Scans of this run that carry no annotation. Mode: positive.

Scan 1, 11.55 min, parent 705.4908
158.961	751
159.063	194
159.098	223
159.938	185
161.058	194
162.068	278
171.110	198
193.082	396
197.076	198
197.107	211
223.095	223
226.950	751
232.135	198
248.142	206
280.173	244
289.138	181
295.933	190
303.152	228
430.912	999
430.973	190
446.343	299
473.389	965
474.399	523
483.420	223
489.386	211
496.363	181
498.904	274
501.450	240
513.421	181
555.424	211
569.503	190
573.444	270
655.482	206
701.225	185
702.392	287
703.479	206

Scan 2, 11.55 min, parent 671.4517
134.096	104
144.087	104
145.066	100
177.047	110
225.070	102
226.950	177
265.101	96
281.150	118
311.294	98
317.228	118
319.156	106
322.028	98
351.259	120
359.186	96
363.274	98
407.281	96
430.916	139
469.937	128
495.581	106
501.349	118
535.354	98
541.386	147
542.389	228
559.405	108
571.395	102
582.385	183
583.394	999
584.397	390
585.398	151
586.406	124
640.436	186
653.477	279
668.622	116
669.393	100
669.463	734
669.499	442

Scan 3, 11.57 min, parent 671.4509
107.087	170
193.080	170
239.236	185
243.134	174
254.107	170
262.152	200
265.958	170
275.120	329
283.275	174
300.256	174
311.295	178
334.177	170
362.926	200
389.185	181
429.256	196
462.333	244
468.356	170
473.413	196
493.237	170
501.350	396
502.366	244
527.429	178
537.804	178
542.393	581
543.365	207
543.398	196
583.397	440
584.402	540
585.399	170
639.542	218
641.950	207
653.475	259
654.489	200
668.398	292
668.451	303
669.469	999

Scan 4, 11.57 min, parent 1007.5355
161.017	51
226.955	72
258.101	43
305.126	51
329.244	45
361.180	45
362.930	95
365.090	44
401.940	51
430.925	54
461.123	42
480.258	50
495.587	70
497.538	56
579.421	48
585.569	50
587.406	42
606.324	48
660.367	65
683.397	88
687.383	43
692.867	45
716.242	54
717.532	45
734.180	43
750.485	47
785.684	46
875.378	53
883.558	49
937.601	66
939.600	999
940.600	708
941.601	143
942.613	89
943.622	51
1005.109	45

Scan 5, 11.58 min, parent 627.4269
122.099	373
133.094	321
158.966	470
160.957	328
217.105	321
226.955	432
251.178	336
259.215	283
273.851	336
282.314	291
285.173	306
305.187	343
315.190	842
316.195	283
317.206	276
340.354	388
353.206	336
354.899	321
404.103	313
490.130	276
521.572	313
530.537	306
531.532	313
538.594	283
563.488	418
585.406	321
585.473	306
617.910	306
623.567	313
624.385	440
624.626	999
625.328	276
625.407	529
625.451	507
625.472	425
625.625	596

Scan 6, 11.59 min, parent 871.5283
158.960	99
226.951	302
336.929	114
362.917	124
369.205	101
428.304	101
430.920	150
495.574	91
513.301	93
521.467	128
526.328	95
531.247	116
533.257	539
534.258	361
553.489	91
566.892	130
567.430	101
586.460	99
592.267	476
593.274	999
594.282	239
595.285	130
596.266	93
606.564	91
628.467	91
634.865	164
661.336	91
702.854	124
769.582	97
799.523	278
800.533	170
867.699	107
868.588	188
868.699	160
869.618	269
869.703	219

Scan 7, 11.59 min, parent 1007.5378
226.951	123
252.005	76
336.155	61
339.225	78
352.219	59
362.931	179
415.282	66
421.134	78
427.242	59
430.911	58
437.172	63
437.205	61
494.567	76
496.558	66
504.519	66
530.514	56
531.234	65
561.317	58
658.208	61
659.358	72
671.505	58
691.234	75
711.165	66
800.590	58
821.501	59
840.814	58
877.575	71
877.829	59
880.508	63
929.666	65
939.600	999
940.607	293
941.605	420
949.664	72
1003.753	59
1004.772	66

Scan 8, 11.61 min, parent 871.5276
226.954	399
254.069	79
358.285	77
362.935	100
362.972	97
377.190	116
389.237	102
430.931	188
438.503	188
460.217	162
487.258	86
517.258	77
533.162	81
533.254	706
534.256	243
535.255	109
555.425	95
563.276	81
566.887	90
568.898	81
592.268	784
593.275	999
594.279	545
600.448	99
634.874	111
649.425	100
702.871	81
745.576	90
769.557	125
775.647	84
800.537	160
809.444	88
868.575	109
868.679	95
869.592	97
869.669	88

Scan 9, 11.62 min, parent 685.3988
139.037	285
161.057	530
177.148	272
181.117	272
193.082	353
205.120	319
226.951	326
245.116	442
265.154	285
279.158	612
281.171	367
282.263	279
283.267	347
301.184	272
326.969	299
343.194	279
348.126	285
379.924	285
405.261	272
411.357	306
415.258	285
473.394	340
477.458	306
485.357	367
517.371	285
541.457	292
547.112	285
553.471	462
554.478	279
573.464	279
653.595	279
657.345	265
682.508	326
682.601	292
683.435	999
683.533	272

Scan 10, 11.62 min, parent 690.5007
109.067	204
158.968	221
161.062	387
177.091	196
259.135	302
261.144	345
261.180	200
274.128	204
277.144	255
297.136	200
301.214	310
329.211	204
330.733	204
357.201	264
375.250	268
383.119	200
429.272	208
434.102	191
473.390	999
492.561	242
520.373	196
553.485	463
555.442	336
556.866	276
557.450	642
558.453	285
573.450	400
585.492	289
605.408	200
616.585	213
656.527	191
658.511	217
685.839	191
686.438	438
687.458	225
688.471	327

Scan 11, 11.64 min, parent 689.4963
97.065	136
159.104	131
161.061	243
173.171	139
200.966	142
202.099	158
216.923	131
226.952	175
232.115	145
239.132	227
245.115	218
259.125	259
272.700	147
291.198	142
294.938	229
323.191	134
375.249	142
389.339	142
390.419	134
410.180	136
431.089	145
473.396	999
474.396	535
475.394	156
495.845	142
527.562	139
553.482	292
554.480	136
573.454	178
574.476	186
639.496	158
685.430	205
686.443	540
686.522	246
687.442	336
687.502	156

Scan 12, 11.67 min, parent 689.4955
153.052	262
158.964	262
162.062	252
163.151	222
187.142	267
226.948	257
245.118	338
245.165	217
272.200	222
277.146	232
309.170	257
313.271	227
330.241	247
337.185	227
347.191	278
362.933	288
376.931	217
429.293	217
436.378	257
438.505	217
460.841	252
473.393	525
474.399	303
505.315	247
557.461	288
573.448	272
618.395	232
657.516	373
669.819	308
685.435	434
686.170	227
686.440	999
686.680	222
687.138	303
687.445	328
687.525	514

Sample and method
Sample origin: Cyanobacteria
MS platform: maXis
Preparation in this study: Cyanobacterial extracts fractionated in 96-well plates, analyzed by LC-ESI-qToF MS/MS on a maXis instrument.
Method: LC-ESI-qToF MS/MS, maXis
Dataset: Cyanobacteria
MassIVE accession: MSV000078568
